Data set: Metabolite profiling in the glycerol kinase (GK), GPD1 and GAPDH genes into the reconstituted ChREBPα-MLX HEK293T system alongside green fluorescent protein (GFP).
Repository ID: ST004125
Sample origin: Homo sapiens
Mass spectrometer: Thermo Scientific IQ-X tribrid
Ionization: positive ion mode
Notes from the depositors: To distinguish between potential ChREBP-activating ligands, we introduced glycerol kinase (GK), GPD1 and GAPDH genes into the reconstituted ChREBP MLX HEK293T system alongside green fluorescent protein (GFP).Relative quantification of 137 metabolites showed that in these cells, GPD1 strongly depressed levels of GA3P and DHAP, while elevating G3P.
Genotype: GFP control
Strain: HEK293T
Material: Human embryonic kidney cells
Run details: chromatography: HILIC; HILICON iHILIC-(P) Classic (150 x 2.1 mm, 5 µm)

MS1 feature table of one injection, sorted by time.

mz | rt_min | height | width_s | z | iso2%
275.161 | 4.25 | 9.2e4 | 7 | - | -
284.161 | 4.25 | 7.5e4 | 16 | - | -
176.092 | 4.25 | 7.2e4 | 9 | - | -
203.082 | 4.25 | 7.2e4 | 7 | - | -
205.962 | 4.25 | 7.1e4 | 6 | - | -
216.067 | 4.25 | 6.1e4 | 9 | - | -
168.006 | 4.25 | 5.7e4 | 4 | - | -
306.077 | 4.25 | 5.3e4 | 9 | - | -
315.018 | 4.25 | 4.6e4 | 16 | - | -
232.041 | 4.25 | 4.4e4 | 15 | - | -
568.160 | 4.25 | 4.2e4 | 6 | - | -
261.121 | 4.25 | 4.2e4 | 7 | - | -
301.041 | 4.25 | 4.1e4 | 13 | - | -
405.201 | 4.25 | 4.1e4 | 19 | - | -
288.156 | 4.25 | 4.0e4 | 9 | - | -
179.049 | 4.25 | 3.9e4 | 26 | - | -
231.098 | 4.25 | 3.6e4 | 6 | - | -
156.102 | 4.25 | 3.5e4 | 12 | - | -
298.115 | 4.27 | 1.7e5 | 25 | - | -
293.117 | 4.27 | 1.7e5 | 7 | - | -
186.088 | 4.27 | 1.2e5 | 7 | - | -
532.254 | 4.27 | 1.1e5 | 16 | - | -
226.108 | 4.27 | 5.0e4 | 9 | - | -
229.096 | 4.27 | 4.7e4 | 7 | - | -
187.108 | 4.30 | 6.3e5 | 15 | 1 | -
276.181 | 4.30 | 3.7e5 | 15 | 1 | -
152.057 | 4.30 | 1.4e5 | 10 | - | -
228.110 | 4.30 | 6.4e4 | 10 | - | -
309.091 | 4.30 | 6.1e4 | 7 | - | -
315.228 | 4.32 | 3.3e5 | 7 | 1 | -
128.954 | 4.32 | 2.4e5 | 7 | - | -
195.996 | 4.32 | 2.0e5 | 7 | - | -
274.093 | 4.32 | 1.7e5 | 9 | - | -
292.103 | 4.32 | 1.3e5 | 7 | - | -
226.083 | 4.32 | 1.1e5 | 9 | - | -
346.112 | 4.32 | 5.0e4 | 6 | - | -
268.118 | 4.32 | 4.0e4 | 7 | - | -
191.103 | 4.32 | 3.7e4 | 7 | - | -
220.118 | 4.35 | 4.0e5 | 6 | - | -
131.118 | 4.35 | 3.0e5 | 6 | - | -
216.171 | 4.35 | 8.8e4 | 4 | - | -
196.097 | 4.35 | 3.8e4 | 10 | - | -
147.077 | 4.37 | 1.1e5 | 9 | - | -
201.087 | 4.40 | 6.3e5 | 7 | - | -
184.061 | 4.40 | 6.0e5 | 9 | - | -
479.179 | 4.40 | 3.9e5 | 9 | - | -
237.091 | 4.40 | 3.5e5 | 9 | - | -
81.045 | 4.40 | 2.7e5 | 27 | - | -
715.303 | 4.40 | 2.0e5 | 10 | - | -
84.045 | 4.40 | 1.9e5 | 9 | - | -
92.037 | 4.40 | 1.7e5 | 180 | - | -
362.086 | 4.40 | 1.5e5 | 9 | - | -
220.095 | 4.40 | 1.1e5 | 7 | - | -
147.113 | 4.40 | 1.0e5 | 15 | - | -
292.140 | 4.40 | 7.8e4 | 6 | - | -
160.097 | 4.40 | 7.2e4 | 6 | - | -
146.118 | 4.42 | 5.1e5 | 10 | - | -
83.060 | 4.42 | 4.7e5 | 55 | - | -
299.045 | 4.42 | 3.7e5 | 6 | - | -
241.111 | 4.42 | 3.7e5 | 21 | - | -
375.250 | 4.42 | 2.7e5 | 7 | - | -
384.177 | 4.42 | 2.3e5 | 9 | - | -
100.112 | 4.42 | 1.9e5 | 18 | - | -
786.600 | 4.42 | 1.6e5 | 13 | - | -
253.130 | 4.42 | 1.6e5 | 12 | - | -
260.150 | 4.42 | 1.4e5 | 7 | - | -
521.169 | 4.42 | 1.4e5 | 10 | - | -
263.092 | 4.42 | 1.1e5 | 7 | - | -
106.050 | 4.42 | 1.1e5 | 4 | - | -
230.140 | 4.42 | 9.5e4 | 16 | - | -
270.145 | 4.42 | 6.8e4 | 13 | - | -
148.061 | 4.42 | 6.8e4 | 7 | - | -
218.155 | 4.45 | 3.4e5 | 12 | - | -
85.029 | 4.45 | 3.0e5 | 12 | - | -
761.589 | 4.45 | 1.2e5 | 31 | - | -
341.183 | 4.45 | 8.8e4 | 43 | - | -
219.137 | 4.47 | 4.5e5 | 10 | - | -
85.076 | 4.47 | 2.2e5 | 9 | - | -
76.039 | 4.47 | 4.8e4 | 13 | - | -
107.049 | 4.50 | 4.6e5 | 13 | - | -
159.065 | 4.50 | 4.5e5 | 13 | - | -
268.134 | 4.50 | 2.6e5 | 6 | - | -
435.271 | 4.50 | 2.0e5 | 6 | - | -
212.074 | 4.50 | 1.6e5 | 7 | - | -
190.087 | 4.50 | 1.3e5 | 7 | - | -
91.055 | 4.50 | 1.3e5 | 7 | - | -
166.652 | 4.50 | 1.1e5 | 9 | - | -
93.070 | 4.50 | 1.1e5 | 7 | - | -
172.153 | 4.50 | 1.1e5 | 196 | - | -
165.524 | 4.50 | 1.0e5 | 10 | - | -
77.039 | 4.50 | 9.6e4 | 7 | - | -
409.212 | 4.50 | 9.5e4 | 15 | - | -
239.095 | 4.52 | 3.3e5 | 30 | - | -
118.065 | 4.52 | 1.7e5 | 7 | - | -
148.076 | 4.52 | 1.7e5 | 9 | - | -
379.165 | 4.52 | 1.3e5 | 7 | - | -
208.064 | 4.52 | 9.5e4 | 28 | - | -
425.208 | 4.52 | 6.5e4 | 7 | - | -
79.054 | 4.52 | 4.8e4 | 9 | - | -
227.043 | 4.55 | 1.6e5 | 10 | - | -
123.055 | 4.57 | 5.8e5 | 29 | - | -
211.069 | 4.57 | 5.6e5 | 6 | - | -
174.014 | 4.57 | 5.6e5 | 6 | - | -
172.061 | 4.57 | 3.5e5 | 9 | - | -
139.098 | 4.57 | 9.6e4 | 13 | - | -
239.088 | 4.59 | 1.1e5 | 17 | - | -
242.158 | 4.59 | 9.3e4 | 29 | - | -
285.083 | 4.59 | 5.1e4 | 7 | - | -
239.125 | 4.62 | 7.0e4 | 17 | - | -
975.385 | 4.62 | 5.7e4 | 10 | - | -
261.145 | 4.62 | 3.5e4 | 11 | - | -
203.103 | 4.64 | 1.4e5 | 11 | - | -
461.255 | 4.64 | 1.2e5 | 9 | - | -
713.372 | 4.64 | 8.2e4 | 28 | 1 | -
203.139 | 4.64 | 7.7e4 | 23 | - | -
263.093 | 4.64 | 4.8e4 | 15 | - | -
164.057 | 4.64 | 4.0e4 | 8 | - | -
400.245 | 4.64 | 4.0e4 | 21 | - | -
438.380 | 4.64 | 4.0e4 | 21 | - | -
188.111 | 4.64 | 3.7e4 | 18 | - | -
144.928 | 4.67 | 7.0e5 | 12 | - | -
234.077 | 4.67 | 5.3e5 | 11 | - | -
279.978 | 4.67 | 4.6e5 | 11 | - | -
340.883 | 4.67 | 3.9e5 | 11 | - | -
319.971 | 4.67 | 3.6e5 | 11 | - | -
184.074 | 4.67 | 2.9e5 | 9 | - | -
323.063 | 4.67 | 2.7e5 | 12 | - | -
250.892 | 4.67 | 2.5e5 | 11 | - | -
184.920 | 4.67 | 2.5e5 | 12 | - | -
227.139 | 4.67 | 2.2e5 | 18 | - | -
88.076 | 4.67 | 1.9e5 | 15 | - | -
214.007 | 4.67 | 1.7e5 | 11 | - | -
385.943 | 4.67 | 1.7e5 | 11 | - | -
290.885 | 4.67 | 1.6e5 | 11 | - | -
299.044 | 4.67 | 1.5e5 | 18 | - | -
142.948 | 4.67 | 1.5e5 | 11 | - | -
211.970 | 4.67 | 1.4e5 | 11 | - | -
389.035 | 4.67 | 1.2e5 | 11 | - | -
235.989 | 4.67 | 1.2e5 | 11 | - | -
78.956 | 4.67 | 1.0e5 | 12 | - | -
263.062 | 4.67 | 7.9e4 | 12 | - | -
186.088 | 4.67 | 6.2e4 | 11 | - | -
295.953 | 4.67 | 6.1e4 | 11 | - | -
197.000 | 4.67 | 6.0e4 | 11 | - | -
135.003 | 4.67 | 5.3e4 | 11 | - | -
120.102 | 4.67 | 5.1e4 | 21 | - | -
216.067 | 4.67 | 4.8e4 | 20 | - | -
543.151 | 4.67 | 4.6e4 | 12 | - | -
160.902 | 4.67 | 4.0e4 | 17 | - | -
310.202 | 4.67 | 3.6e4 | 27 | - | -
98.071 | 4.69 | 4.3e5 | 6 | - | -
205.082 | 4.69 | 1.5e5 | 14 | - | -
227.064 | 4.69 | 1.5e5 | 8 | - | -
312.112 | 4.69 | 1.4e5 | 11 | - | -
119.082 | 4.69 | 1.1e5 | 11 | - | -
243.038 | 4.69 | 8.9e4 | 6 | - | -
228.086 | 4.69 | 5.9e4 | 15 | - | -
174.076 | 4.69 | 5.0e4 | 24 | - | -
214.091 | 4.72 | 1.7e5 | 29 | - | -
129.066 | 4.72 | 1.1e5 | 36 | - | -
115.070 | 4.72 | 7.1e4 | 27 | - | -
267.109 | 4.72 | 6.8e4 | 9 | - | -
205.064 | 4.72 | 5.1e4 | 11 | - | -
144.108 | 4.72 | 4.8e4 | 8 | - | -
136.048 | 4.72 | 4.0e4 | 11 | - | -
138.066 | 4.72 | 3.9e4 | 27 | - | -
157.097 | 4.72 | 3.7e4 | 14 | - | -
132.077 | 4.75 | 5.2e5 | 19 | - | -
266.055 | 4.75 | 4.4e5 | 9 | 1 | 6
147.077 | 4.75 | 8.5e4 | 32 | - | -
210.113 | 4.75 | 8.4e4 | 11 | - | -
112.054 | 4.75 | 6.2e4 | 8 | - | -
112.046 | 4.75 | 5.6e4 | 6 | - | -
253.155 | 4.75 | 4.8e4 | 6 | - | -
162.113 | 4.75 | 4.4e4 | 14 | - | -
95.024 | 4.75 | 3.6e4 | 11 | - | -
472.177 | 4.75 | 3.6e4 | 20 | - | -
241.155 | 4.77 | 6.0e5 | 30 | - | -
466.198 | 4.77 | 4.0e5 | 12 | 1 | -
219.171 | 4.77 | 2.8e5 | 8 | - | -
172.097 | 4.77 | 2.0e5 | 9 | - | -
111.056 | 4.77 | 1.2e5 | 14 | - | -
488.180 | 4.77 | 1.1e5 | 9 | - | -
113.048 | 4.77 | 1.0e5 | 9 | - | -
202.181 | 4.77 | 7.8e4 | 23 | - | -
160.043 | 4.77 | 6.5e4 | 20 | - | -
189.124 | 4.77 | 6.2e4 | 21 | - | -
196.097 | 4.77 | 5.8e4 | 20 | - | -
243.171 | 4.77 | 5.5e4 | 9 | - | -
340.133 | 4.77 | 5.4e4 | 23 | - | -
228.110 | 4.77 | 5.0e4 | 17 | - | -
194.104 | 4.77 | 4.5e4 | 8 | - | -
74.060 | 4.77 | 4.3e4 | 23 | - | -
413.143 | 4.77 | 3.9e4 | 8 | - | -
198.088 | 4.80 | 6.4e5 | 23 | 1 | -
201.124 | 4.80 | 6.0e5 | 18 | 1 | -
326.147 | 4.80 | 3.7e5 | 9 | 1 | -
168.066 | 4.80 | 2.2e5 | 21 | - | -
151.144 | 4.80 | 2.0e5 | 8 | - | -
242.083 | 4.80 | 1.1e5 | 25 | - | -
150.055 | 4.80 | 1.1e5 | 20 | - | -
342.170 | 4.80 | 1.1e5 | 18 | - | -
230.104 | 4.80 | 7.8e4 | 23 | - | -
246.171 | 4.80 | 7.5e4 | 8 | - | -
233.158 | 4.80 | 7.2e4 | 8 | - | -
195.123 | 4.80 | 7.0e4 | 23 | - | -
194.154 | 4.80 | 6.8e4 | 27 | - | -
212.165 | 4.80 | 6.4e4 | 23 | - | -
235.075 | 4.80 | 6.2e4 | 9 | - | -
274.093 | 4.80 | 6.2e4 | 25 | - | -
341.158 | 4.80 | 5.9e4 | 8 | - | -
231.171 | 4.80 | 5.8e4 | 11 | - | -
165.114 | 4.80 | 5.4e4 | 20 | - | -
151.097 | 4.80 | 5.3e4 | 21 | - | -
182.191 | 4.80 | 5.3e4 | 23 | - | -
228.089 | 4.80 | 5.0e4 | 12 | - | -
227.114 | 4.80 | 4.8e4 | 21 | - | -
169.097 | 4.80 | 4.7e4 | 21 | - | -
292.103 | 4.80 | 4.4e4 | 21 | - | -
203.075 | 4.80 | 3.7e4 | 20 | - | -
306.078 | 4.80 | 3.7e4 | 18 | - | -
239.084 | 4.80 | 3.6e4 | 8 | - | -
163.054 | 4.80 | 3.6e4 | 19 | - | -
162.022 | 4.80 | 3.6e4 | 23 | - | -
185.092 | 4.80 | 3.6e4 | 20 | - | -
131.118 | 4.82 | 2.0e5 | 8 | - | -
220.118 | 4.82 | 1.8e5 | 8 | - | -
216.098 | 4.82 | 1.1e5 | 9 | - | -
285.120 | 4.82 | 6.8e4 | 11 | - | -
192.033 | 4.82 | 4.0e4 | 9 | - | -
273.091 | 4.82 | 3.6e4 | 9 | - | -
191.085 | 4.85 | 6.5e5 | 9 | 1 | 4
152.071 | 4.85 | 4.9e5 | 11 | 1 | -
132.077 | 4.85 | 3.1e5 | 6 | - | -
120.066 | 4.85 | 1.5e5 | 29 | - | -
102.092 | 4.85 | 8.7e4 | 9 | - | -
180.102 | 4.88 | 3.4e5 | 8 | 1 | -
250.051 | 4.88 | 2.4e5 | 25 | - | -
139.050 | 4.88 | 2.2e5 | 8 | - | -
174.113 | 4.88 | 2.0e5 | 9 | - | -
280.140 | 4.88 | 1.9e5 | 15 | 1 | -
258.109 | 4.88 | 1.5e5 | 12 | - | -
176.038 | 4.88 | 1.4e5 | 30 | - | -
160.097 | 4.88 | 1.4e5 | 8 | - | -
148.061 | 4.88 | 1.0e5 | 19 | - | -
126.066 | 4.88 | 1.0e5 | 8 | - | -
158.027 | 4.88 | 7.0e4 | 19 | - | -
310.177 | 4.88 | 5.9e4 | 23 | - | -
304.133 | 4.88 | 4.9e4 | 15 | - | -
232.118 | 4.90 | 3.5e5 | 11 | 1 | -
194.085 | 4.90 | 2.7e5 | 39 | - | -
98.071 | 4.90 | 2.5e5 | 6 | - | -
129.102 | 4.90 | 2.2e5 | 9 | - | -
186.113 | 4.90 | 2.0e5 | 12 | 1 | -
246.124 | 4.90 | 2.0e5 | 9 | - | -
198.059 | 4.90 | 9.6e4 | 8 | - | -
133.043 | 4.90 | 6.7e4 | 8 | - | -
173.092 | 4.90 | 5.6e4 | 23 | - | -
236.150 | 4.90 | 3.9e4 | 9 | - | -
84.081 | 4.93 | 1.1e5 | 8 | - | -
256.097 | 4.95 | 1.5e5 | 9 | - | -
400.176 | 4.98 | 3.2e5 | 6 | - | -
213.124 | 4.98 | 2.3e5 | 14 | - | -
978.319 | 4.98 | 1.4e5 | 9 | - | -
350.193 | 4.98 | 1.2e5 | 6 | - | -
131.053 | 4.98 | 1.1e5 | 9 | - | -
260.186 | 4.98 | 7.1e4 | 5 | - | -
239.139 | 4.98 | 6.0e4 | 30 | - | -
787.605 | 4.98 | 5.5e4 | 8 | - | -
327.167 | 4.98 | 4.2e4 | 11 | - | -
192.025 | 5.00 | 6.9e5 | 8 | - | -
329.143 | 5.00 | 6.3e5 | 8 | - | -
282.031 | 5.00 | 5.9e5 | 8 | - | -
283.070 | 5.00 | 4.5e5 | 8 | - | -
84.044 | 5.00 | 2.4e5 | 12 | - | -
232.032 | 5.00 | 2.3e5 | 8 | - | -
307.044 | 5.00 | 1.4e5 | 6 | - | -
78.956 | 5.00 | 1.1e5 | 12 | - | -
207.999 | 5.00 | 1.0e5 | 32 | - | -
132.503 | 5.00 | 8.6e4 | 9 | - | -
238.013 | 5.00 | 7.5e4 | 8 | - | -
154.085 | 5.00 | 7.5e4 | 8 | - | -
131.703 | 5.00 | 7.4e4 | 9 | - | -
183.113 | 5.00 | 5.3e4 | 9 | - | -
200.184 | 5.00 | 5.1e4 | 32 | - | -
269.089 | 5.00 | 4.3e4 | 9 | - | -
144.928 | 5.03 | 5.2e5 | 11 | - | -
456.417 | 5.03 | 1.6e5 | 8 | - | -
226.905 | 5.03 | 1.5e5 | 11 | - | -
186.912 | 5.03 | 1.2e5 | 11 | - | -
142.948 | 5.03 | 1.1e5 | 15 | - | -
118.094 | 5.05 | 3.9e5 | 11 | - | -
118.097 | 5.05 | 2.4e5 | 6 | - | -
132.091 | 5.05 | 2.0e5 | 9 | - | -
118.074 | 5.05 | 1.8e5 | 9 | - | -
243.171 | 5.08 | 1.8e5 | 11 | - | -
137.046 | 5.08 | 1.7e5 | 12 | - | -
118.096 | 5.08 | 1.5e5 | 11 | - | -
118.103 | 5.08 | 6.2e4 | 6 | - | -
209.092 | 5.10 | 4.3e5 | 11 | - | -
273.121 | 5.10 | 3.3e5 | 6 | - | -
288.192 | 5.10 | 2.3e5 | 14 | - | -
176.140 | 5.10 | 1.3e5 | 9 | - | -
192.066 | 5.10 | 1.3e5 | 8 | - | -
236.163 | 5.10 | 1.1e5 | 8 | - | -
187.127 | 5.10 | 1.0e5 | 12 | - | -
133.080 | 5.10 | 6.3e4 | 11 | - | -
117.749 | 5.13 | 9.1e4 | 9 | - | -
303.192 | 5.16 | 3.5e5 | 8 | - | -
203.357 | 5.16 | 1.8e5 | 8 | - | -
102.092 | 5.16 | 1.6e5 | 8 | - | -
98.071 | 5.18 | 6.9e5 | 11 | - | -
80.948 | 5.18 | 3.3e5 | 15 | - | -
144.102 | 5.18 | 2.5e5 | 8 | - | -
204.894 | 5.18 | 1.7e5 | 8 | - | -
100.112 | 5.18 | 1.2e5 | 11 | - | -
130.086 | 5.21 | 4.3e5 | 9 | - | -
204.102 | 5.21 | 2.4e5 | 11 | - | -
198.088 | 5.21 | 1.8e5 | 9 | - | -
132.093 | 5.23 | 3.8e5 | 8 | - | -
96.922 | 5.23 | 2.5e5 | 9 | - | -
358.163 | 5.23 | 2.2e5 | 5 | - | -
306.060 | 5.23 | 9.5e4 | 9 | - | -
86.091 | 5.23 | 7.5e4 | 5 | - | -
147.113 | 5.23 | 6.8e4 | 11 | - | -
132.091 | 5.26 | 1.6e5 | 11 | - | -
176.066 | 5.28 | 4.8e5 | 11 | - | -
86.100 | 5.28 | 3.6e5 | 11 | - | -
82.945 | 5.28 | 2.1e5 | 24 | - | -
86.100 | 5.28 | 1.5e5 | 12 | - | -
98.919 | 5.28 | 1.3e5 | 20 | - | -
760.585 | 5.31 | 1.9e5 | 21 | - | -
80.050 | 5.31 | 1.1e5 | 11 | - | -
131.703 | 5.31 | 8.8e4 | 11 | - | -
115.075 | 5.31 | 8.8e4 | 8 | - | -
352.093 | 5.31 | 8.5e4 | 14 | - | -
336.177 | 5.31 | 8.5e4 | 11 | - | -
132.503 | 5.31 | 8.3e4 | 11 | - | -
293.117 | 5.31 | 8.3e4 | 8 | - | -
70.073 | 5.31 | 7.9e4 | 6 | - | -
85.886 | 5.31 | 4.2e4 | 6 | - | -
79.042 | 5.31 | 3.7e4 | 12 | - | -
114.091 | 5.33 | 1.7e5 | 12 | - | -
353.192 | 5.33 | 1.3e5 | 8 | - | -
188.129 | 5.33 | 1.0e5 | 17 | - | -
210.080 | 5.33 | 6.4e4 | 9 | - | -
161.092 | 5.36 | 1.3e5 | 12 | - | -
151.058 | 5.38 | 6.1e5 | 11 | - | -
222.098 | 5.38 | 4.6e5 | 17 | - | -
300.121 | 5.38 | 4.1e5 | 9 | - | -
186.076 | 5.38 | 3.9e5 | 9 | - | -
261.145 | 5.38 | 2.5e5 | 20 | 1 | -
87.026 | 5.38 | 2.2e5 | 11 | - | -
393.189 | 5.38 | 1.9e5 | 8 | - | -
201.124 | 5.38 | 1.8e5 | 17 | - | -
253.130 | 5.38 | 1.6e5 | 14 | - | -
172.116 | 5.38 | 1.6e5 | 23 | - | -
292.133 | 5.38 | 1.3e5 | 11 | - | -
295.129 | 5.38 | 1.2e5 | 8 | - | -
87.044 | 5.38 | 1.2e5 | 9 | - | -
228.113 | 5.38 | 1.2e5 | 9 | - | -
167.082 | 5.38 | 1.2e5 | 18 | - | -
310.177 | 5.38 | 1.1e5 | 17 | - | -
217.155 | 5.38 | 1.1e5 | 8 | - | -
370.235 | 5.38 | 9.1e4 | 6 | - | -
245.150 | 5.38 | 9.0e4 | 23 | - | -
371.149 | 5.38 | 8.9e4 | 8 | - | -
761.589 | 5.38 | 8.8e4 | 18 | - | -
160.043 | 5.38 | 8.8e4 | 18 | - | -
340.134 | 5.38 | 8.0e4 | 11 | - | -
320.182 | 5.38 | 7.5e4 | 15 | - | -
226.181 | 5.38 | 7.5e4 | 26 | - | -
341.183 | 5.38 | 7.2e4 | 20 | - | -
284.161 | 5.38 | 6.6e4 | 17 | - | -
213.094 | 5.38 | 6.4e4 | 21 | - | -
195.088 | 5.38 | 6.1e4 | 15 | - | -
150.544 | 5.38 | 6.1e4 | 8 | - | -
200.165 | 5.38 | 5.9e4 | 24 | - | -
334.082 | 5.38 | 5.6e4 | 14 | - | -
602.339 | 5.38 | 5.5e4 | 14 | - | -
159.113 | 5.38 | 5.1e4 | 12 | - | -
127.087 | 5.38 | 4.3e4 | 35 | - | -
226.119 | 5.38 | 4.2e4 | 23 | - | -
149.575 | 5.38 | 4.2e4 | 8 | - | -
514.314 | 5.38 | 3.6e4 | 6 | - | -
150.064 | 5.41 | 5.2e5 | 11 | - | -
192.102 | 5.41 | 5.1e5 | 9 | 1 | -
174.113 | 5.41 | 2.1e5 | 9 | - | -
133.037 | 5.41 | 1.2e5 | 9 | - | -
150.070 | 5.41 | 1.0e5 | 9 | - | -
189.124 | 5.41 | 7.0e4 | 26 | - | -
150.072 | 5.41 | 7.0e4 | 9 | - | -
102.037 | 5.44 | 6.9e5 | 11 | - | -
306.078 | 5.44 | 5.4e5 | 14 | - | -
146.027 | 5.44 | 4.4e5 | 12 | - | -
171.077 | 5.44 | 3.0e5 | 11 | - | -
84.045 | 5.44 | 2.1e5 | 11 | - | -
338.139 | 5.44 | 1.8e5 | 8 | - | -
169.097 | 5.44 | 1.8e5 | 9 | - | -
101.071 | 5.44 | 1.5e5 | 9 | - | -
